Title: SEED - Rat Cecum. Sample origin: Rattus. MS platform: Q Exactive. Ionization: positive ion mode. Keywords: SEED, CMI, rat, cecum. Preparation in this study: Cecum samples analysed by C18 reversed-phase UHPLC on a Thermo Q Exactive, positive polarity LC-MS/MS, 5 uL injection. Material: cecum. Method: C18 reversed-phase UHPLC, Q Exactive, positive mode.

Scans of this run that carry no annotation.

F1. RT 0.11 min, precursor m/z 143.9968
Top (above 50% of base peak)	84.9598
High (15-50%)	102.9701 / 120.0236 / 122.0191
Mid (4-15%)	97.0076 / 120.9808
Low (below 4%)	102.9479

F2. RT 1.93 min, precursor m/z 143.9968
Top (above 50% of base peak)	84.9598
High (15-50%)	102.9702 / 120.0235 / 122.0191
Mid (4-15%)	86.0965 / 97.0075 / 120.9808
Low (below 4%)	121.9663

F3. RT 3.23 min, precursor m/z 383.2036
Top (above 50% of base peak)	383.2047
Mid (4-15%)	70.0655 / 86.0964 / 120.0808 / 123.9693 / 162.9027 / 196.9173 / 236.2753 / 263.0285 / 338.2426

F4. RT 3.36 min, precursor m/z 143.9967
Top (above 50% of base peak)	84.9597 / 122.0191
High (15-50%)	102.9702 / 120.0236 / 121.9661
Mid (4-15%)	60.9580 / 97.0077
Low (below 4%)	79.0179 / 103.0540 / 120.9809

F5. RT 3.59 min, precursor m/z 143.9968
Top (above 50% of base peak)	84.9598 / 122.0192
High (15-50%)	102.9703 / 120.0234 / 121.9659
Mid (4-15%)	60.9581 / 97.0077 / 103.0542 / 120.9811
Low (below 4%)	79.0180

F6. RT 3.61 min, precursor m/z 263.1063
Top (above 50% of base peak)	70.0655
High (15-50%)	263.1063
Mid (4-15%)	121.1021 / 245.0945

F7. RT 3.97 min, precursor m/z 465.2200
Top (above 50% of base peak)	465.2225
Mid (4-15%)	95.0857 / 105.0699 / 207.8650 / 343.8162 / 425.2231 / 440.0956
Low (below 4%)	54.9364 / 97.9587 / 300.2736

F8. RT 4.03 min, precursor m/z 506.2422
Top (above 50% of base peak)	483.2258
High (15-50%)	82.9450 / 401.2005 / 465.2188
Mid (4-15%)	189.2079 / 383.1885 / 407.2076 / 419.2088 / 466.2193 / 484.2267

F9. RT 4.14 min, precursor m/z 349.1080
Top (above 50% of base peak)	349.1078
Mid (4-15%)	269.1149
Low (below 4%)	131.8513 / 191.1942 / 252.7465

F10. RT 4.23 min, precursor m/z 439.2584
Top (above 50% of base peak)	232.1219 / 371.2581
High (15-50%)	214.1111 / 250.1324 / 275.1274 / 353.2470 / 389.2683
Mid (4-15%)	257.1168 / 293.1382 / 372.2605

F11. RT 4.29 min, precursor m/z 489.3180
Top (above 50% of base peak)	489.3174
High (15-50%)	80.9479
Mid (4-15%)	67.9604 / 289.0994 / 409.4049 / 447.2731
Low (below 4%)	58.9352

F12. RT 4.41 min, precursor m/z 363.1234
Top (above 50% of base peak)	363.1237
High (15-50%)	283.1310
Mid (4-15%)	261.1493
Low (below 4%)	92.8737 / 99.0438 / 146.8904 / 184.1374 / 215.1448 / 243.1377 / 315.2623

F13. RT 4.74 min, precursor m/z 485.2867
Top (above 50% of base peak)	485.2809
High (15-50%)	467.2724
Mid (4-15%)	426.7369
Low (below 4%)	63.9658 / 69.9101 / 322.7045

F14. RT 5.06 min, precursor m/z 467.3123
Top (above 50% of base peak)	467.3122
High (15-50%)	344.1723
Mid (4-15%)	66.0375 / 256.7768 / 343.1650 / 366.9563 / 462.2923

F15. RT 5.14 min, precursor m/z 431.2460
Top (above 50% of base peak)	431.2440
High (15-50%)	413.2350
Mid (4-15%)	115.0702 / 413.2709 / 413.3127

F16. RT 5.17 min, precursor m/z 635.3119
Top (above 50% of base peak)	349.1437
High (15-50%)	224.0595 / 367.1547
Mid (4-15%)	180.1016 / 242.0701 / 331.1352 / 350.1473 / 385.1419 / 385.6986 / 510.2216

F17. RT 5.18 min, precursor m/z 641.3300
Top (above 50% of base peak)	224.0659 / 337.1510
High (15-50%)	212.0657
Mid (4-15%)	60.9017 / 156.8878 / 249.8835 / 315.1691 / 338.1526 / 349.1489 / 522.9067

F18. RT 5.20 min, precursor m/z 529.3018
Top (above 50% of base peak)	180.1018 / 404.2182
High (15-50%)	334.1399
Mid (4-15%)	104.9526 / 240.9572 / 303.1703 / 309.1939 / 316.1296 / 405.2208 / 447.2193

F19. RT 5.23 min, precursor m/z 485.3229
Top (above 50% of base peak)	485.3264
High (15-50%)	413.3051
Mid (4-15%)	95.0856 / 212.7864 / 252.0843 / 334.2043

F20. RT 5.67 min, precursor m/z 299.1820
Top (above 50% of base peak)	299.1801
Mid (4-15%)	57.0703 / 75.0028 / 179.0336 / 271.1438

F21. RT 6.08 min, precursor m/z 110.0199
Top (above 50% of base peak)	87.0041
Mid (4-15%)	67.0545 / 77.9989 / 96.0093
Low (below 4%)	72.9373 / 81.0700 / 86.0064 / 90.9476

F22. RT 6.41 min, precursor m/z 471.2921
Top (above 50% of base peak)	471.2904
Low (below 4%)	265.9434 / 276.0555

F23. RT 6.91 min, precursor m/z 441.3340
Top (above 50% of base peak)	441.3335
Mid (4-15%)	91.0421 / 95.0856 / 149.0962 / 257.2305 / 319.7542 / 345.8151

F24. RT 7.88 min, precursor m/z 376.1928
Top (above 50% of base peak)	335.1663
High (15-50%)	333.1505
Mid (4-15%)	331.1354 / 336.1698
Low (below 4%)	72.9374 / 237.0576 / 283.1137 / 334.1682 / 351.1625 / 353.1766

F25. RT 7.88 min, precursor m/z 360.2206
Top (above 50% of base peak)	319.1941 / 337.2047
Mid (4-15%)	320.1985 / 338.2060
Low (below 4%)	56.9651 / 337.2463 / 360.2218

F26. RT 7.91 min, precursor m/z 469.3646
Top (above 50% of base peak)	469.3659
High (15-50%)	155.0105
Mid (4-15%)	57.9280 / 79.1011 / 98.9839 / 106.0536 / 176.8681 / 205.9119 / 367.2872

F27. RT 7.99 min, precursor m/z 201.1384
Top (above 50% of base peak)	201.1393
High (15-50%)	200.1438
Mid (4-15%)	201.1136 / 201.1626

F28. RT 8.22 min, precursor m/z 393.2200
Top (above 50% of base peak)	329.1770
High (15-50%)	307.1344 / 309.1501 / 311.1660 / 347.1875
Mid (4-15%)	327.1611 / 330.1799
Low (below 4%)	70.9582 / 325.1457 / 348.1898

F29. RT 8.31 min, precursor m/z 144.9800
Top (above 50% of base peak)	121.9661
High (15-50%)	62.9294
Mid (4-15%)	103.9555 / 144.9819
Low (below 4%)	120.9650

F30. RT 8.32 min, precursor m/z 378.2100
Top (above 50% of base peak)	337.1823 / 355.1929
High (15-50%)	335.1661
Mid (4-15%)	333.1505 / 338.1854 / 353.1766 / 356.1949
Low (below 4%)	90.9476 / 336.1713 / 378.2070

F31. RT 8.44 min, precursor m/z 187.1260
Top (above 50% of base peak)	122.9644 / 187.1237
High (15-50%)	88.0215
Mid (4-15%)	83.0853 / 145.9799

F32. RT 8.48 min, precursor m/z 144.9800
Top (above 50% of base peak)	121.9661
High (15-50%)	62.9294
Mid (4-15%)	103.9555
Low (below 4%)	120.9654 / 144.9821

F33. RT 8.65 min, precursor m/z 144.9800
Top (above 50% of base peak)	121.9661
High (15-50%)	62.9294
Mid (4-15%)	103.9555
Low (below 4%)	120.9648 / 144.9825

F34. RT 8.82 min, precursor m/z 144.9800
Top (above 50% of base peak)	121.9660
High (15-50%)	62.9294
Mid (4-15%)	103.9555 / 144.9823
Low (below 4%)	120.9647

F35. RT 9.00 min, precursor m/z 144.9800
Top (above 50% of base peak)	121.9660
High (15-50%)	62.9294
Mid (4-15%)	103.9554
Low (below 4%)	120.9647 / 144.9819

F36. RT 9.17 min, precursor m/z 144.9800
Top (above 50% of base peak)	121.9660
High (15-50%)	62.9294
Mid (4-15%)	103.9554 / 144.9819
Low (below 4%)	120.9648

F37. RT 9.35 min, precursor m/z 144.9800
Top (above 50% of base peak)	121.9660
High (15-50%)	62.9294
Mid (4-15%)	103.9555 / 144.9823
Low (below 4%)	120.9648

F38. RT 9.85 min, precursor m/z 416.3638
Top (above 50% of base peak)	151.0752
High (15-50%)	150.0677 / 191.1065 / 416.3644
Mid (4-15%)	152.0803 / 177.0910
Low (below 4%)	164.0836 / 192.1087 / 205.1232

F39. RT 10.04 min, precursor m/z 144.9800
Top (above 50% of base peak)	121.9660
High (15-50%)	62.9294 / 103.9556
Mid (4-15%)	144.9823

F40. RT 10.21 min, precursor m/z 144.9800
Top (above 50% of base peak)	121.9660
High (15-50%)	62.9294
Mid (4-15%)	103.9552
Low (below 4%)	144.9823

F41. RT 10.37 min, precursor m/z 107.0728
Top (above 50% of base peak)	107.0729
Mid (4-15%)	72.0755

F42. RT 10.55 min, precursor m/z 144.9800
Top (above 50% of base peak)	121.9661
Mid (4-15%)	62.9294 / 103.9553
Low (below 4%)	144.9819

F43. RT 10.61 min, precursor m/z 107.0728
Top (above 50% of base peak)	107.0730
Mid (4-15%)	50.9693 / 78.1055 / 79.0543 / 91.0539

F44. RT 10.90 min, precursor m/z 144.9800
Top (above 50% of base peak)	121.9661
High (15-50%)	62.9294
Mid (4-15%)	103.9554
Low (below 4%)	90.9306

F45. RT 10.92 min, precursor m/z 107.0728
Top (above 50% of base peak)	107.0729
High (15-50%)	79.0542
Mid (4-15%)	53.0390 / 72.0474

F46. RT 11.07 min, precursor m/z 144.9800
Top (above 50% of base peak)	121.9661
High (15-50%)	62.9294 / 103.9556
Mid (4-15%)	120.9654

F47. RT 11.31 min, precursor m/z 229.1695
Top (above 50% of base peak)	229.1698
Mid (4-15%)	162.7224
Low (below 4%)	50.2623 / 56.5017 / 66.8460 / 111.1570 / 117.9554 / 185.4778

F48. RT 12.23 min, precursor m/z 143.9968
Top (above 50% of base peak)	84.9598 / 121.9661 / 122.0192
High (15-50%)	102.9703 / 120.0236
Mid (4-15%)	62.9295 / 97.0077 / 103.9556 / 120.9652 / 120.9810

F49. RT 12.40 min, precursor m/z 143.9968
Top (above 50% of base peak)	84.9598
High (15-50%)	102.9703 / 120.0236 / 122.0192
Mid (4-15%)	84.9376 / 97.0077 / 102.9482 / 120.9807 / 121.9659
Low (below 4%)	125.9644
